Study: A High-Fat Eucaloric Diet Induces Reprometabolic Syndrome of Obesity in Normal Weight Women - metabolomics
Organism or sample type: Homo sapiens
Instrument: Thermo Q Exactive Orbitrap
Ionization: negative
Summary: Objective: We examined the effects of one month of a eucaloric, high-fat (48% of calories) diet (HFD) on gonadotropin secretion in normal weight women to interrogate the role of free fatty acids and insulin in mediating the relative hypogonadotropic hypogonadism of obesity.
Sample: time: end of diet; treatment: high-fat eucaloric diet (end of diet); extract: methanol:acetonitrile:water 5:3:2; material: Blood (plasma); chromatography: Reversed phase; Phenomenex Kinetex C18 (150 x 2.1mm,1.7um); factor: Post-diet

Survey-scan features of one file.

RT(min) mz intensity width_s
2.70 535.404 8.6e4 12
2.70 232.084 8.1e4 4
2.70 173.057 7.6e4 12
2.70 465.308 7.2e4 11
2.70 124.058 7.0e4 9
2.70 474.389 6.9e4 4
2.70 250.085 6.8e4 2
2.70 246.100 5.8e4 4
2.70 108.046 5.2e4 2
2.70 104.024 4.8e5 2
2.70 90.008 4.3e5 2
2.70 144.922 1.3e5 17
2.71 69.808 4.2e5 2
2.71 136.890 2.3e5 6
2.71 392.283 2.2e5 7
2.71 337.192 1.6e5 3
2.71 339.255 1.3e5 2
2.71 161.913 1.1e5 21
2.71 135.894 9.9e4 18
2.71 67.838 7.5e4 2
2.71 582.378 7.3e4 25
2.71 467.232 6.8e4 3
2.72 419.151 2.7e5 2
2.72 160.934 2.2e5 20
2.72 753.626 2.1e5 2
2.72 67.726 2.0e5 2
2.72 364.211 1.7e5 3
2.72 379.159 1.5e5 2
2.72 315.211 1.2e5 2
2.72 463.344 1.1e5 5
2.72 831.604 8.8e4 2
2.72 536.381 1.5e5 5
2.72 295.228 9.6e4 2
2.72 363.195 9.0e4 2
2.72 421.333 7.6e4 5
2.72 339.189 7.4e4 1
2.72 671.297 7.0e4 9
2.73 415.209 9.6e4 2
2.73 207.105 7.9e4 12
2.73 122.032 7.5e4 14
2.73 87.019 6.1e4 7
2.73 451.292 6.1e4 8
2.73 495.318 6.0e4 5
2.73 557.458 1.0e5 5
2.73 615.361 5.8e4 3
2.73 230.068 5.1e4 2
2.75 124.014 7.2e4 4
2.75 162.030 6.9e4 2
2.75 226.093 4.6e4 2
2.76 100.998 2.8e5 3
2.76 877.580 8.9e4 17
2.76 162.086 6.4e4 3
2.76 194.049 5.0e4 7
2.76 215.009 1.0e5 31
2.77 446.336 2.4e5 2
2.77 106.036 1.4e5 3
2.77 146.965 1.2e5 17
2.77 375.262 6.3e4 3
2.77 373.278 6.1e4 4
2.77 109.003 5.7e4 2
2.77 786.673 5.7e4 3
2.77 142.019 4.9e4 6
2.77 135.075 4.8e4 2
2.77 123.038 4.4e4 2
2.78 116.923 1.6e5 9
2.78 117.054 5.9e4 5
2.78 635.545 1.2e5 2
2.78 373.236 7.5e4 1
2.78 752.561 5.2e4 4
2.79 571.513 2.0e5 2
2.79 287.223 8.4e4 4
2.80 106.036 1.7e5 5
2.80 256.846 1.3e5 15
2.80 433.332 9.7e4 4
2.81 614.359 1.4e5 5
2.81 184.915 1.3e5 11
2.81 215.093 8.7e4 10
2.81 826.561 7.0e4 4
2.81 805.580 5.9e4 7
2.81 831.676 5.8e4 10
2.81 93.824 5.8e4 10
2.81 613.330 5.7e4 5
2.81 96.066 4.8e4 6
2.81 378.293 1.7e5 19
2.81 521.390 1.4e5 14
2.81 785.671 9.5e4 15
2.81 414.305 7.9e4 19
2.81 129.975 7.9e4 12
2.81 474.388 7.0e4 4
2.81 392.320 6.6e4 3
2.81 803.564 6.3e4 7
2.81 174.886 5.7e4 12
2.81 198.931 5.3e4 6
2.82 216.853 3.5e5 22
2.82 401.291 9.8e4 2
2.82 335.221 9.0e4 2
2.82 269.249 6.7e4 7
2.82 199.170 6.2e4 4
2.82 313.239 9.3e4 1
2.82 103.039 8.6e4 15
2.82 205.966 7.9e4 10
2.82 85.028 7.1e4 14
2.83 415.307 2.3e5 2
2.83 108.046 5.1e4 4
2.83 116.923 2.1e5 9
2.84 375.262 5.0e4 2
2.85 148.087 8.9e4 9
2.85 186.041 5.8e4 2
2.85 251.105 2.5e5 2
2.85 238.110 8.1e4 5
2.85 276.101 8.0e4 4
2.85 267.100 6.4e4 3
2.85 319.143 6.2e4 2
2.85 268.096 6.2e4 2
2.86 244.084 8.8e4 8
2.86 265.121 9.4e4 11
2.86 281.127 6.3e4 2
2.87 164.082 2.4e5 18
2.87 111.055 1.8e5 4
2.87 192.077 1.5e5 5
2.87 206.068 7.9e4 5
2.87 123.038 6.7e4 5
2.87 126.066 6.1e4 3
2.87 113.071 5.3e4 3
2.87 151.070 9.6e4 10
2.87 141.029 6.1e4 6
2.87 716.525 6.0e4 3
2.88 415.322 2.3e5 2
2.88 293.249 6.7e4 3
2.88 108.046 5.8e4 5
2.89 93.008 4.2e5 10
2.89 119.060 3.4e5 3
2.89 149.082 3.3e5 2
2.89 135.055 2.8e5 12
2.89 140.045 2.6e5 61
2.89 151.061 2.5e5 3
2.89 81.044 2.5e5 18
2.89 230.105 2.4e5 2
2.89 122.071 2.2e5 2
2.89 218.104 1.9e5 9
2.89 176.082 1.9e5 2
2.89 129.045 1.6e5 22
2.89 201.097 1.4e5 5
2.89 291.112 1.2e5 7
2.89 236.094 1.1e5 5
2.89 269.116 1.1e5 9
2.89 245.116 1.1e5 4
2.89 270.111 1.1e5 10
2.89 231.089 9.7e4 6
2.89 137.082 9.6e4 6
2.89 263.105 9.5e4 4
2.89 267.112 8.5e4 5
2.89 290.116 8.4e4 6
2.89 84.021 8.4e4 2
2.89 192.088 8.3e4 8
2.89 77.013 8.0e4 6
2.89 154.040 7.8e4 6
2.89 168.077 7.8e4 8
2.89 149.035 7.4e4 4
2.89 190.109 7.3e4 4
2.89 220.084 6.8e4 4
2.89 117.027 6.7e4 3
2.89 253.217 4.3e5 4
2.89 127.050 2.2e5 22
2.89 387.294 6.3e4 3
2.90 598.371 1.2e5 14
2.90 136.014 7.8e4 10
2.90 112.039 7.7e4 16
2.91 217.854 8.6e4 21
2.91 582.379 7.1e4 4
2.91 819.595 1.1e5 8
2.91 125.071 5.3e4 2
2.92 194.905 1.0e5 14
2.92 615.360 7.8e4 9
2.92 806.591 7.5e4 11
2.92 133.991 4.7e4 3
2.92 341.270 1.3e5 1
2.92 115.919 1.1e5 16
2.93 116.923 3.9e5 7
2.93 597.369 3.4e5 15
2.93 473.386 2.6e5 7
2.93 375.269 1.4e5 35
2.93 688.582 1.3e5 8
2.93 587.340 1.2e5 6
2.93 922.492 1.2e5 18
2.93 97.328 9.7e4 41
2.93 840.534 9.5e4 3
2.93 330.292 9.3e4 4
2.93 171.138 7.8e4 3
2.93 403.289 7.4e4 4
2.93 109.003 7.0e4 7
2.93 93.824 6.2e4 4
2.93 792.577 3.8e5 8
2.93 403.325 1.8e5 30
2.93 702.597 1.2e5 7
2.93 617.483 1.1e5 15
2.93 375.314 9.4e4 32
2.93 263.105 9.3e4 2
2.93 258.100 8.7e4 3
2.93 752.560 7.9e4 9
2.93 613.385 6.8e4 4
2.93 101.023 6.6e4 2
2.94 207.105 6.0e4 5
2.94 123.066 1.8e5 12
2.94 112.050 1.3e5 23
2.94 213.078 1.3e5 9
2.94 160.087 1.1e5 4
2.94 208.062 1.0e5 8
2.94 141.066 9.5e4 9
2.94 267.100 8.9e4 3
2.94 162.086 8.6e4 10
2.94 163.098 8.4e4 8
2.94 154.040 7.5e4 1
2.94 206.076 7.4e4 3
2.94 672.353 6.2e4 5
2.95 228.089 2.8e5 5
2.95 147.055 1.0e5 9
2.95 248.080 8.6e4 4
2.95 213.097 6.4e4 2
2.95 214.092 1.3e5 7
2.95 124.014 1.3e5 5
2.95 77.013 9.2e4 3
2.95 840.577 8.2e4 18
2.96 611.330 3.4e5 17
2.96 329.288 2.9e5 7
2.96 392.310 2.9e5 38
2.96 700.530 2.8e5 13
2.96 312.172 2.3e5 23
2.96 389.336 2.3e5 40
2.96 745.559 1.5e5 13
2.96 728.552 1.4e5 13
2.96 411.348 1.4e5 3
2.96 535.406 1.3e5 7
2.96 820.607 1.1e5 19
2.96 201.957 9.3e4 5
2.96 367.358 9.0e4 7
2.96 862.553 9.0e4 4
2.96 750.544 8.2e4 7
2.97 94.028 9.6e4 6
2.97 94.979 7.7e4 2
2.97 309.175 7.1e4 5
2.97 94.040 2.8e5 4
2.97 128.034 2.5e5 16
2.97 313.192 1.0e5 1
2.98 133.040 3.6e5 12
2.98 447.348 3.4e5 9
2.98 807.603 3.2e5 3
2.98 744.556 3.0e5 16
2.98 355.159 2.5e5 2
2.98 320.271 2.5e5 1
2.98 203.093 2.4e5 6
2.98 339.266 2.2e5 3
2.98 84.019 1.9e5 11
2.98 663.506 1.9e5 3
2.98 193.072 1.8e5 5
2.98 65.171 1.8e5 2
2.98 65.059 1.7e5 3
2.98 509.362 1.6e5 7
2.98 231.100 1.5e5 12
2.98 176.046 1.5e5 12
2.98 395.151 1.5e5 2
2.98 201.097 1.3e5 8
2.98 149.054 1.2e5 10
2.98 742.540 1.1e5 12
2.98 207.088 9.1e4 27
2.98 110.023 9.0e4 36
2.98 123.038 7.7e4 4
2.98 256.222 2.9e5 2
2.98 353.281 2.7e5 2
2.98 374.282 2.2e5 2
2.98 367.297 2.0e5 2
2.98 495.318 1.9e5 3
2.98 194.049 1.6e5 9
2.98 573.453 1.4e5 4
2.98 190.062 1.3e5 13
2.98 299.259 1.1e5 4
2.98 112.998 1.1e5 5
2.99 174.041 1.2e5 10
2.99 559.471 3.7e5 3
3.00 293.127 3.0e5 3
3.00 214.109 2.9e5 3
3.00 226.109 2.6e5 3
3.00 187.098 2.2e5 6
3.00 253.121 2.0e5 8
3.00 269.116 1.9e5 3
3.00 122.054 1.7e5 7
3.00 253.084 1.6e5 5
3.00 282.111 1.6e5 11
3.00 242.105 1.5e5 10
3.00 265.121 1.3e5 3
3.00 66.942 1.3e5 2
3.00 217.073 1.2e5 21
3.00 296.126 1.2e5 2
3.00 292.132 1.0e5 13
3.00 253.104 9.6e4 4
3.00 139.069 8.6e4 5
3.00 156.056 4.7e5 3
3.00 187.062 4.7e5 6
3.00 216.089 4.3e5 3
3.00 204.089 3.9e5 7
3.00 265.148 3.7e5 35
3.00 240.100 3.5e5 4
3.00 158.071 3.5e5 3
3.00 243.100 3.3e5 3
3.00 125.034 2.9e5 59
3.00 176.093 2.9e5 1
3.00 251.105 2.9e5 4
3.00 180.033 2.9e5 30
3.00 226.084 2.8e5 3
3.00 201.078 2.8e5 5
3.00 191.093 2.7e5 18
3.00 215.105 2.6e5 10
3.00 305.127 2.4e5 3
3.00 174.066 2.3e5 4
3.00 117.044 2.3e5 7
3.00 180.077 2.2e5 4
3.00 257.116 2.0e5 5
3.00 222.078 2.0e5 5
3.00 148.070 1.9e5 48
3.00 249.089 1.7e5 7
3.00 199.098 1.6e5 7
3.00 240.089 1.6e5 8
3.00 400.297 1.6e5 3
3.00 268.096 1.5e5 8
3.00 270.111 1.4e5 6
3.00 174.086 1.4e5 9
3.00 265.096 1.4e5 2
3.00 415.308 1.4e5 2
3.00 170.071 1.3e5 10
3.00 290.116 1.3e5 5
3.00 332.138 1.3e5 7
3.00 263.105 1.3e5 3
3.00 268.132 1.2e5 14
3.00 279.233 1.2e5 8
3.00 179.093 1.2e5 17
3.00 229.121 1.2e5 14
3.00 236.094 1.1e5 5
3.00 206.068 1.1e5 6
3.00 319.143 1.1e5 8
3.00 203.104 1.0e5 12
3.00 137.071 9.6e4 30
3.00 189.041 9.5e4 13
3.00 224.069 9.4e4 4
3.00 190.109 9.1e4 3
3.00 778.575 8.4e4 3
3.00 116.914 8.1e4 2
3.00 293.180 7.8e4 3
3.01 116.932 3.5e5 3
3.01 794.572 2.8e5 13
3.01 137.034 2.6e5 62
3.01 381.175 2.4e5 2
3.01 346.286 2.1e5 3
3.01 379.297 1.7e5 3
3.01 67.949 1.6e5 3
3.01 116.934 1.5e5 11
3.01 68.062 1.5e5 1
3.01 134.046 1.3e5 13
3.01 139.061 1.1e5 7
3.01 421.167 1.1e5 3
3.01 91.002 9.8e4 32
3.01 341.270 4.4e5 3
3.01 756.644 3.6e5 3
3.01 317.226 3.5e5 2
3.01 282.236 3.5e5 3
3.01 833.619 2.8e5 4
3.01 98.035 2.8e5 2
3.01 443.357 2.2e5 2
3.01 689.521 1.7e5 3
3.01 521.334 1.5e5 3
3.01 340.204 1.4e5 26
3.01 70.563 1.1e5 2
3.01 171.102 9.8e4 6
3.02 242.176 1.7e5 6
3.02 393.313 1.3e5 3
3.02 94.028 1.2e5 5
3.02 297.244 9.3e4 3
3.02 131.060 1.6e5 5
3.02 365.281 1.5e5 3
3.02 418.308 1.3e5 2
3.03 363.252 4.7e5 4
3.03 755.642 4.3e5 3
3.03 178.073 1.5e5 9
3.03 219.088 1.2e5 15
3.03 203.057 1.2e5 18
3.03 192.088 1.0e5 4
3.03 239.068 9.7e4 3
3.03 230.068 9.4e4 2
3.03 116.034 8.5e4 10
3.03 101.034 8.4e4 33
3.03 349.236 4.7e5 4
3.03 116.962 1.0e5 20
3.03 688.582 9.0e4 2
3.04 166.061 1.9e5 23
3.04 449.364 1.7e5 8
3.04 102.008 1.7e5 4
3.04 861.550 1.5e5 11
3.04 141.019 1.4e5 2
3.04 144.019 1.2e5 3
3.04 77.013 1.1e5 13
3.04 411.348 1.1e5 2
